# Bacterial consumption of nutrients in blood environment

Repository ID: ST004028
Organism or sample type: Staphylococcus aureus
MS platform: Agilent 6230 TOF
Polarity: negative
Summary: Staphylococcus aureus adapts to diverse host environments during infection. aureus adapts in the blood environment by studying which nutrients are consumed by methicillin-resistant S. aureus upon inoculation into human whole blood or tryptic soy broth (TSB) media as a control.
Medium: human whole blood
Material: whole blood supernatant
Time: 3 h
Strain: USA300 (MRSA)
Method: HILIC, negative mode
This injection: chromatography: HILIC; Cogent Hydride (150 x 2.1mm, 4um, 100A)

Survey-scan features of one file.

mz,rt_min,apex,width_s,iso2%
235.945,15.31,6.3e3,9,-
418.884,15.31,6.2e3,61,-
222.953,15.33,9.3e3,18,-
656.872,15.33,8.7e3,8,-
316.936,15.34,1.0e4,11,-
606.803,15.34,6.2e3,39,-
446.894,15.36,8.2e3,22,-
206.964,15.36,7.0e3,10,-
116.927,15.38,6.2e3,29,-
182.989,15.39,1.4e4,106,-
498.844,15.39,6.9e3,29,-
269.129,15.39,6.2e3,49,-
194.963,15.41,1.6e4,21,-
1038.008,15.41,7.1e3,6,-
76.958,15.43,6.6e3,199,-
196.951,15.44,8.1e3,15,-
284.931,15.44,6.8e3,16,-
216.943,15.46,8.2e3,24,-
234.914,15.46,8.0e3,16,-
186.972,15.46,6.1e3,10,-
111.864,15.51,1.3e4,23,-
190.931,15.53,7.7e3,18,-
216.939,15.54,1.0e4,8,-
550.850,15.54,7.0e3,42,-
192.970,15.56,1.4e4,48,-
368.894,15.56,7.8e3,31,-
316.935,15.58,1.0e4,8,-
346.904,15.58,6.2e3,7,-
194.958,15.59,1.4e4,7,-
508.863,15.59,7.9e3,51,-
1037.995,15.61,9.5e3,12,-
340.920,15.61,9.3e3,72,-
418.883,15.63,6.2e3,7,-
350.920,15.64,6.8e3,32,-
206.962,15.64,6.5e3,13,-
414.883,15.66,1.3e4,250,-
400.903,15.66,8.1e3,37,-
370.897,15.66,7.6e3,37,-
324.919,15.66,7.5e3,26,-
222.955,15.68,7.5e3,10,-
346.901,15.68,6.6e3,15,-
544.839,15.69,8.4e3,144,-
356.915,15.71,1.4e4,260,-
294.888,15.71,1.0e4,54,-
434.870,15.71,8.9e3,239,-
570.833,15.71,6.3e3,24,-
502.849,15.73,7.1e3,51,-
484.866,15.73,6.6e3,16,-
464.854,15.73,6.5e3,19,-
175.963,15.74,1.1e4,41,-
306.930,15.76,1.2e4,195,-
294.947,15.76,8.9e3,40,-
474.860,15.76,8.4e3,76,-
398.900,15.76,7.9e3,149,-
502.855,15.76,7.4e3,16,-
418.878,15.76,6.8e3,25,-
524.837,15.76,6.5e3,32,-
216.940,15.78,9.4e3,12,-
160.974,15.79,1.1e4,309,-
508.856,15.79,6.7e3,18,-
468.853,15.79,6.1e3,15,-
290.939,15.81,1.2e4,78,-
388.884,15.81,1.1e4,280,-
476.856,15.81,8.7e3,36,-
430.864,15.81,8.7e3,28,-
432.869,15.81,7.5e3,44,-
234.913,15.81,7.0e3,19,-
484.860,15.81,6.2e3,8,-
209.972,15.83,2.1e4,171,-
232.927,15.83,1.7e4,18,-
522.831,15.83,6.6e3,34,-
156.963,15.83,6.5e3,34,-
418.886,15.83,6.5e3,7,-
416.901,15.84,8.9e3,21,-
464.848,15.84,6.9e3,41,-
326.911,15.84,6.7e3,8,-
352.915,15.84,6.1e3,4,-
90.136,15.86,1.6e4,20,-
190.932,15.86,7.9e3,25,-
284.936,15.86,6.7e3,9,-
374.905,15.88,8.0e3,36,-
482.868,15.88,7.2e3,5,-
462.866,15.88,6.9e3,35,-
312.913,15.88,6.5e3,27,-
150.947,15.88,6.1e3,42,-
504.862,15.89,7.0e3,11,-
454.855,15.91,7.3e3,54,-
346.904,15.93,8.3e3,18,-
294.891,15.93,8.0e3,48,-
294.945,15.93,7.8e3,11,-
236.946,15.93,6.8e3,9,-
492.841,15.94,6.2e3,19,-
438.874,15.98,7.2e3,14,-
252.943,15.98,6.8e3,30,-
424.894,15.98,6.2e3,13,-
252.941,15.99,7.0e3,9,-
422.863,16.01,6.1e3,31,-
488.879,16.03,7.8e3,16,-
484.868,16.04,6.8e3,26,-
236.950,16.04,6.4e3,7,-
